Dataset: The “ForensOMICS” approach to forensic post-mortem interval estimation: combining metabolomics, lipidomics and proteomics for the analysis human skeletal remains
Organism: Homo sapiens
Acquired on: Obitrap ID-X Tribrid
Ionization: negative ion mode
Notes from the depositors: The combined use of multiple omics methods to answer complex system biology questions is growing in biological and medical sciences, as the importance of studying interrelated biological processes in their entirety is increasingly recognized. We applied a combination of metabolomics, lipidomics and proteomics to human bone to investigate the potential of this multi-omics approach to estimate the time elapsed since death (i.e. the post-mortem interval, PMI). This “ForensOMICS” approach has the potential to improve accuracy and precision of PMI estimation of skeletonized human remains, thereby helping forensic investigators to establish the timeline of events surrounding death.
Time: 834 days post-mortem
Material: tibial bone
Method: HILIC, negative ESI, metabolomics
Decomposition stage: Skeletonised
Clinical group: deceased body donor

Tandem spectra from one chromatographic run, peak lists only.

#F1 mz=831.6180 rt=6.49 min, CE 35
mz,intensity
101.0537,4
120.0763,4
312.9074,8
411.2582,9
540.7053,7
542.4661,39
560.4769,30
687.5416,20
785.6131,100
812.3036,8

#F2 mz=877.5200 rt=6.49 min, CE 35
mz,intensity
116.0693,6
131.1041,8
132.9146,6
146.9601,51
170.0535,8
174.9550,100
184.7866,8
191.0877,8
206.0978,9
234.0654,11
240.2566,8
410.3112,9
423.0664,9
463.7422,10
516.4510,14
699.5566,33
741.6014,12
831.6553,17

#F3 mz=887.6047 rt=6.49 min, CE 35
mz,intensity
112.9848,100
123.8427,2
157.8315,3
169.1321,2
182.1138,2
191.1425,2
242.2057,3
516.4509,6
534.4630,5
557.8381,3
773.6131,26
887.6087,5

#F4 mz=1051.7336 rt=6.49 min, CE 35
mz,intensity
111.0013,19
144.8446,26
348.7630,34
405.4255,35
420.4054,36
495.2426,71
505.2719,32
694.1431,39
729.2179,38
895.3873,32
917.6798,71
945.0312,34
961.7046,100

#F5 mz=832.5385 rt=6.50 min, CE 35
mz,intensity
95.0594,12
98.9583,15
103.9403,13
129.9753,28
154.8902,20
256.9021,23
293.2358,22
490.4389,24
492.1659,23
645.3427,25
747.5956,66
786.4454,54
786.6163,100

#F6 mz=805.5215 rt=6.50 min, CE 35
mz,intensity
102.9559,5
116.0707,2
130.0865,6
168.1129,7
186.1233,5
229.1538,2
298.2473,3
364.3569,3
404.3488,2
411.2581,6
516.4502,34
534.4609,25
564.4714,15
609.5065,2
627.5176,23
687.5450,3
759.5975,100

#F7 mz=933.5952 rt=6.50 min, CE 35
mz,intensity
99.9250,4
100.9329,69
115.9200,43
158.9745,100

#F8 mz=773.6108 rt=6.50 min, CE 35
mz,intensity
130.0862,12
168.1130,17
186.1243,10
331.0940,10
436.8372,10
462.2852,25
463.2874,24
516.4517,62
534.4611,51
564.4728,31
594.3825,19
595.3832,54
619.0959,9
713.5574,51
727.4815,38
734.7171,10
760.6288,10
773.6129,100

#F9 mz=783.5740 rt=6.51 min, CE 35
mz,intensity
130.0865,7
168.1134,9
186.1238,5
196.2439,3
257.9016,4
270.1667,3
319.3438,4
425.2751,8
490.4354,44
492.3686,4
506.0106,4
508.4460,46
538.4557,13
647.3311,5
719.3820,4
747.5972,100
759.5895,4
783.5735,84

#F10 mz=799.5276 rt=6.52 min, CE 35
mz,intensity
96.9594,100
96.9687,28
116.1272,28
125.9440,32
144.8559,35
178.8499,42
182.1933,40
187.7947,45
215.9133,40
233.0447,41
280.9931,46
337.3170,45
365.0746,42
442.6662,44
637.6923,51
645.2306,54
687.5392,44
799.5286,64

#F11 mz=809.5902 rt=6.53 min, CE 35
mz,intensity
130.0862,9
168.1128,8
186.1233,7
199.1799,2
312.2635,3
364.3562,6
381.2842,2
425.2745,8
433.3774,5
516.4509,47
534.4614,49
564.4719,13
773.6132,100
809.5898,72

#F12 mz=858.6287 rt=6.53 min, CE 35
mz,intensity
130.0865,7
168.1132,7
186.1236,4
199.1811,2
243.1700,2
312.2641,4
364.3567,5
425.2746,6
433.3770,3
516.4512,33
534.4617,34
564.4724,19
773.6130,100

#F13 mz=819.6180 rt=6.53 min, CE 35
mz,intensity
130.0862,4
168.1128,4
186.1232,3
364.3561,2
425.2743,4
433.3773,3
516.4507,26
534.4613,29
564.4717,19
773.6127,100

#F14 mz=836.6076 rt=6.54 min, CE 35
mz,intensity
90.0164,3
111.8871,3
115.0691,3
161.9173,5
168.1135,8
256.1808,5
275.9816,5
284.3508,6
305.2276,5
417.0423,6
516.4509,10
534.4611,15
592.7169,7
700.5610,10
763.4079,5
773.6138,49
790.6096,8
836.6077,100

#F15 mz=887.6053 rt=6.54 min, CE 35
mz,intensity
112.9848,100
139.0062,4
272.8628,2
516.4511,7
534.4622,8
556.4495,3
564.4712,4
618.2245,2
693.4908,2
773.6128,32
887.6039,6

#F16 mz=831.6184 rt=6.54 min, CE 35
mz,intensity
103.9783,9
124.9600,11
142.8125,12
148.8909,11
187.0840,12
255.1307,15
271.1679,14
311.2733,16
326.8336,13
459.9167,13
560.4783,24
785.6130,100

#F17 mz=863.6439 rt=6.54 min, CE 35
mz,intensity
104.9550,2
124.9695,3
130.0864,4
139.8710,4
168.1133,4
186.1238,4
425.2745,6
446.6728,4
484.8287,3
516.4507,28
534.4612,33
561.3265,4
563.4539,4
564.4722,15
773.6122,100

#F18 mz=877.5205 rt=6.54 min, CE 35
mz,intensity
100.8827,23
100.9420,20
116.8450,34
135.0038,28
174.9547,84
196.0791,37
354.2368,45
524.3626,43
578.8640,38
615.5219,48
699.3728,39
699.5587,98
716.3459,41
741.6063,100
773.6132,61
809.5578,63
831.6552,70
861.3726,42

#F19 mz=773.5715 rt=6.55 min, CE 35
mz,intensity
100.9328,3
130.0863,3
158.9743,4
168.0419,14
168.1134,3
186.1238,3
188.9430,2
198.2232,2
334.2845,2
462.2838,4
463.2863,5
516.4507,15
534.4610,15
564.4721,6
595.3829,17
713.5571,100
727.4794,14

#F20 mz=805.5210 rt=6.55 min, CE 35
mz,intensity
130.0868,5
168.1133,5
382.3306,5
411.2593,6
443.7682,4
516.4523,21
534.4608,15
535.8184,4
564.4733,10
626.1675,4
627.5182,82
663.3890,4
728.4370,4
741.6021,4
759.6024,100

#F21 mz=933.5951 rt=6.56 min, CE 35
mz,intensity
99.9251,4
100.9329,75
115.9200,47
116.9277,2
158.9746,100

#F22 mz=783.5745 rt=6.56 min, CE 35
mz,intensity
130.0865,9
140.0708,2
168.1133,8
186.1237,6
199.1803,2
243.1701,3
312.2644,7
338.3405,5
407.3612,4
425.2748,8
490.4354,48
508.4457,54
538.4561,14
647.3345,2
673.5974,3
719.3766,2
747.5963,100
783.5732,80

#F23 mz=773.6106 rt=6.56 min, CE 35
mz,intensity
168.0419,12
462.2841,3
463.2851,4
516.4501,7
534.4602,5
564.4714,3
595.3828,7
713.5566,100
727.4789,8
773.6111,10

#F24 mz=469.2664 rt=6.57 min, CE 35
mz,intensity
112.9849,2
132.0566,1
199.1150,1
249.0765,1
274.8205,1
286.0554,5
302.9589,1
333.0724,4
406.8097,1
423.1216,3
451.2719,1
469.2661,100

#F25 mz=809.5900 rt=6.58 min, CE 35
mz,intensity
130.0862,8
168.1128,8
186.1233,5
199.1798,3
312.2633,4
364.3557,3
381.2842,2
425.2743,7
433.3775,4
516.4507,42
534.4611,40
564.4714,14
773.6126,100
809.5891,68

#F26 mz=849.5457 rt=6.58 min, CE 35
mz,intensity
127.1362,5
152.9948,7
173.8197,8
200.8365,8
237.7901,8
253.2157,11
273.1575,9
297.2773,22
420.0993,8
422.4629,8
438.7612,8
593.0392,10
619.4841,7
643.0818,8
646.9899,7
849.5453,100

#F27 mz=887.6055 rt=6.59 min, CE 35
mz,intensity
100.9092,3
100.9328,3
112.9848,100
139.0061,5
151.0065,3
430.3333,5
516.4510,8
534.4609,8
773.6126,34
887.6066,10

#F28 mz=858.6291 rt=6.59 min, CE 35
mz,intensity
130.0863,6
168.1129,5
186.1243,3
247.8498,2
312.2634,3
425.2748,7
516.4512,36
534.4612,29
564.4717,15
755.2820,3
773.6125,100
794.5579,6

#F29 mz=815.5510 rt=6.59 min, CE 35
mz,intensity
108.0754,36
112.9849,100
117.1035,39
183.8147,48
232.1025,53
236.2838,49
364.0382,56
687.5443,98
715.4890,73
735.4067,70

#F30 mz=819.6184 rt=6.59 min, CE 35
mz,intensity
130.0862,6
168.1128,6
186.1233,5
312.2632,3
364.3560,2
425.2739,5
433.3770,4
516.4504,35
534.4609,32
564.4713,18
773.6120,100

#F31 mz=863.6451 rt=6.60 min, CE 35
mz,intensity
112.9849,13
126.1208,8
259.3077,12
281.3419,13
347.9033,12
389.8842,12
431.7228,12
483.8274,13
516.4521,34
534.4614,29
564.4718,23
773.6129,100

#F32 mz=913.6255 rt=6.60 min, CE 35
mz,intensity
96.9595,21
108.0767,12
109.8908,9
110.9731,11
117.0001,10
139.0062,100
157.0462,14
185.9064,14
239.1647,17
449.2502,18
566.4159,19
594.6068,20
867.6011,27

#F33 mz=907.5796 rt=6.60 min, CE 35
mz,intensity
100.9329,79
115.9200,41
124.0725,8
133.9677,8
137.8241,8
157.0082,8
158.9745,100
179.9665,8
185.9983,9
263.9686,10
268.7799,9
385.1544,10
405.3501,10
455.4381,11
581.4305,13
662.8509,13
860.9365,11
863.4569,13

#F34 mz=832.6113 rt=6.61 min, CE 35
mz,intensity
97.0242,8
107.9349,9
111.0906,9
124.9202,11
129.0407,10
136.1209,11
150.9599,12
201.2565,13
215.2536,13
222.0791,15
267.1427,13
490.4359,23
508.4474,27
552.7508,17
747.5974,100
786.4452,39
786.6176,23

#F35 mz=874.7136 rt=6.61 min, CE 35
mz,intensity
96.9594,6
107.1184,4
108.8511,3
112.9847,5
136.0606,5
147.0752,4
153.8045,4
559.6694,6
731.3083,5
874.7140,100

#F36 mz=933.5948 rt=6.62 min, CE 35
mz,intensity
99.9250,4
100.9329,73
115.9200,44
127.1446,2
150.8123,3
158.9746,100
186.0248,3
205.0302,3
220.9236,2
236.8362,3
750.5856,3
775.0073,3
806.8497,3
856.3489,3

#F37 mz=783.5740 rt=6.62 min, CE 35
mz,intensity
130.0864,7
168.1129,6
189.9426,4
250.2645,3
299.8680,3
425.2752,8
490.4350,37
504.4514,4
508.4457,33
538.4562,9
585.2738,4
647.3360,5
707.5040,10
722.2935,4
722.5254,4
737.5523,13
747.5963,100
783.5721,51

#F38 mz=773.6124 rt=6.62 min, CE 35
mz,intensity
100.9329,3
158.9745,4
168.0418,14
462.2827,6
463.2859,8
516.4526,2
594.3810,2
595.3820,11
643.2797,2
713.5570,100
727.4796,12
737.5558,2
773.6135,4

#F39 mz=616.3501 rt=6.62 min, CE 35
mz,intensity
79.0033,7
96.9164,7
190.1227,7
312.2472,8
328.1895,7
363.2065,8
375.2376,10
383.0187,9
463.2873,12
480.2957,26
481.2979,100
555.3100,10
571.3471,82

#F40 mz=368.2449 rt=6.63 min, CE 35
mz,intensity
77.9873,19
92.8660,25
156.9978,21
199.0443,45
224.0760,82
232.0000,19
296.0959,44
324.0915,100

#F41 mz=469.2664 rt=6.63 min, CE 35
mz,intensity
69.9740,7
75.0787,8
112.9847,9
204.8006,8
226.0519,8
243.1401,8
306.2833,9
313.1290,8
315.0590,10
333.0715,36
423.1223,17
436.7951,8
469.2664,100

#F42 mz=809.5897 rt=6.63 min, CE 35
mz,intensity
130.0865,7
140.0709,2
168.1133,6
186.1236,7
243.1702,3
312.2639,3
364.3566,6
425.2746,8
433.3779,5
516.4067,2
516.4514,52
534.4616,48
546.4630,2
564.4724,11
773.6127,100
809.5892,71

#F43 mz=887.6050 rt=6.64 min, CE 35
mz,intensity
93.9430,3
100.9329,6
101.8835,5
112.9849,100
124.8491,5
124.8671,6
158.9744,13
170.9308,7
275.0381,8
313.2727,8
313.2926,9
374.0184,8
501.9754,8
630.3767,10
681.3351,9
773.6132,18
887.6078,12

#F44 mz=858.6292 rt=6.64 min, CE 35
mz,intensity
107.0855,4
107.0891,5
116.9303,4
130.0868,8
155.2039,5
168.1130,12
186.1236,6
231.8313,5
389.7456,6
516.4520,34
534.4618,42
564.4722,17
628.0062,6
660.2072,8
697.4291,6
715.0434,7
773.6129,100
794.5524,15

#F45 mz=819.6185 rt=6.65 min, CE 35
mz,intensity
130.0863,7
168.1130,7
186.1235,5
199.1804,2
243.1696,2
312.2636,3
364.3562,3
425.2746,6
433.3776,3
516.4510,39
534.4615,34
564.4721,18
773.6130,100

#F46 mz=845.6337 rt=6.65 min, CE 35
mz,intensity
127.9386,4
189.8660,5
219.8513,5
224.2777,5
281.8202,5
291.6807,5
323.0004,5
404.3591,6
451.9757,6
504.0713,6
508.0819,5
542.4662,6
543.4702,33
560.4783,8
561.4797,19
591.4902,14
591.6932,6
800.6312,100

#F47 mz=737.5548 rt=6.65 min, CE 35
mz,intensity
104.8739,4
122.9799,5
155.8991,6
249.0653,6
256.9018,7
345.7057,6
398.7548,7
492.3243,7
573.4734,7
707.5073,100
722.5302,34
737.5538,80

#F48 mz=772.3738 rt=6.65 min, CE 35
mz,intensity
100.9329,30
115.9200,18
158.9746,33
203.9839,8
268.7994,9
273.7301,7
296.1828,8
307.8678,8
367.3593,9
375.2371,10
425.6986,7
462.2840,70
471.4694,8
489.3231,9
594.3806,100
605.8317,8
630.8919,8
726.4766,43

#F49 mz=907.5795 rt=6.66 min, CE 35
mz,intensity
100.9330,100
107.0900,33
108.1419,36
124.8358,42
124.9159,64
128.8846,44
256.8369,66
602.2382,79
735.7023,65
766.6696,60

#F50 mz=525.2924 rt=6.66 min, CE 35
mz,intensity
72.0207,1
230.2160,1
272.0403,2
327.0566,1
400.0185,1
525.2925,100

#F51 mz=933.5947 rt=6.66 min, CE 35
mz,intensity
99.9252,9
100.9329,75
107.0943,4
114.8498,3
115.9199,69
117.8653,4
119.8843,4
139.8539,4
158.9745,100
185.0206,5
248.8844,6
256.2556,6
269.9010,6
288.0933,6
604.3121,6
760.3502,7

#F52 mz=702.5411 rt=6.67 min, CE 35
mz,intensity
101.8867,7
128.1487,9
152.1761,9
203.0368,7
207.9938,7
219.2541,8
350.0591,8
362.4326,8
562.3264,9
628.5887,8
644.9470,10
702.5469,100

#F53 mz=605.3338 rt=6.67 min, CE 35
mz,intensity
100.9330,90
115.9200,56
158.9746,100
398.1451,13
432.9678,12
439.3927,17
567.7882,13
581.8918,15

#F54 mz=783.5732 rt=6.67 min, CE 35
mz,intensity
108.1273,15
152.0989,18
166.1845,21
172.0377,19
182.1630,21
190.9077,22
195.2344,23
215.2604,23
266.0660,24
275.3226,23
415.2654,23
426.3877,22
506.2169,28
508.4485,40
647.3362,45
747.5970,100
777.4202,27
783.5730,79

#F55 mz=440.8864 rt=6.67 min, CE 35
mz,intensity
88.9061,11
104.9440,11
112.0587,13
146.9601,21
171.9772,12
174.9551,100
251.7656,13
304.9123,72
437.1676,13

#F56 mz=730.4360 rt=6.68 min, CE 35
mz,intensity
86.0623,6
94.0155,7
151.8872,11
157.9940,12
206.1602,14
264.9016,12
401.3332,16
459.6819,16
462.2823,15
463.2857,22
464.2851,44
553.3353,16
554.3348,41
596.3806,46
620.2145,14
686.4322,100

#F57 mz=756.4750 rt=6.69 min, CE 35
mz,intensity
97.8930,6
100.9329,8
115.9200,8
118.8676,7
142.0243,9
158.9745,11
183.9496,12
220.9320,11
253.2158,82
255.2318,72
283.0045,12
298.7138,11
329.0434,10
578.3607,20
600.2194,12
688.4894,100
735.6932,12
756.4750,18

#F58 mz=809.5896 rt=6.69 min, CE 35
mz,intensity
129.1023,2
130.0864,8
168.1130,6
186.1234,6
199.1805,3
300.9840,2
312.2635,3
364.3568,4
425.2747,8
433.3781,5
471.4746,2
516.4509,49
534.4614,47
564.4722,14
699.6119,2
763.4234,4
773.6126,100
809.5891,68

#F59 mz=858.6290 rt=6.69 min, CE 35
mz,intensity
104.9466,10
106.8785,12
107.1015,10
122.9065,12
132.9672,13
136.1457,13
141.8252,13
144.9410,15
155.1544,11
243.8545,17
287.0502,14
364.3565,15
411.8878,14
516.4532,19
534.4625,38
732.8069,15
773.6117,100
794.5568,33

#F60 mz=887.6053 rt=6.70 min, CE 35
mz,intensity
112.9848,100
131.0596,24
133.1191,23
147.0096,26
161.1686,24
162.2103,29
180.8685,28
197.8286,27
220.2725,31
369.7551,31
438.1740,37
491.1128,34
554.3806,31
604.6849,32
625.0516,33

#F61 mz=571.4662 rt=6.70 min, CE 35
mz,intensity
104.9530,39
107.0872,39
291.2068,45
483.3336,42
525.3303,100

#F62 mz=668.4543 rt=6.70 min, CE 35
mz,intensity
84.0445,13
100.9330,73
115.9200,31
157.1726,14
158.9746,100
181.8174,13
214.9761,13
216.7969,13
255.7573,14
387.8182,12

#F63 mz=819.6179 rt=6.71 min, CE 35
mz,intensity
130.0862,5
168.1127,6
186.1231,4
312.2637,2
364.3558,3
425.2743,7
433.3765,4
516.4509,35
534.4612,31
564.4717,18
773.6127,100

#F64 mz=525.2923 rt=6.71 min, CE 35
mz,intensity
173.4055,3
272.0397,3
327.0579,1
525.2924,100

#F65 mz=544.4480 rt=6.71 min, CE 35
mz,intensity
85.8675,6
184.0425,13
208.7872,6
222.9583,7
239.2468,6
263.9400,5
343.0904,8
375.2376,20
391.2316,7
462.2858,12
480.2952,84
498.3058,100

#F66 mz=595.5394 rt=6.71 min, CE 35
mz,intensity
174.9550,92
184.8725,74
241.9813,77
258.7268,77
274.2126,72
549.5364,93
589.5972,100

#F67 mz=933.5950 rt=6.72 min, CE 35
mz,intensity
100.9329,61
103.9288,7
107.8718,6
115.9199,47
139.0881,9
139.9166,8
140.0850,7
152.1158,8
158.9745,100
171.7936,9
178.0532,10
184.9759,10
186.0688,9
247.8208,10
286.1238,12
575.1995,14

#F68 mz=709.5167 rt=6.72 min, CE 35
mz,intensity
100.9337,100
112.9855,13
113.0039,5
115.9208,49
158.9756,94
236.1573,5
284.3203,6
295.9522,7
405.4208,5
419.4917,6
540.4432,6
626.4538,5
663.6090,10

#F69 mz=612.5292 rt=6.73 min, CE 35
mz,intensity
76.9234,44
107.0775,35
124.8949,39
139.0786,35
140.9599,31
255.7341,40
371.7672,34
407.3911,35
480.2948,100

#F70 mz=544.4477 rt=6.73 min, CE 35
mz,intensity
84.9833,39
117.8937,44
226.9693,43
342.8900,49
482.2939,100
500.3055,63

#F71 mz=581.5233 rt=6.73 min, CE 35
mz,intensity
111.8762,41
165.8443,42
280.1901,45
281.2481,45
301.2276,39
535.5189,100

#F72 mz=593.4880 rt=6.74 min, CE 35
mz,intensity
84.0086,75
471.3533,33
500.3442,34
525.2924,48
543.7371,32
547.4240,100

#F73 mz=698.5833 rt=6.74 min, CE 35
mz,intensity
92.4028,7
93.8012,8
110.7549,8
115.4204,7
139.5222,6
140.2115,6
151.9718,7
152.2133,7
173.4049,100
180.0780,10
662.5371,9

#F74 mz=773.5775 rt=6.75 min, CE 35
mz,intensity
100.8618,6
100.9329,23
108.9038,6
115.9197,10
158.9745,34
168.0427,15
271.3167,9
324.1841,9
462.2842,30
463.2878,40
594.3803,22
595.3825,62
609.7503,10
713.5573,100
727.4805,66
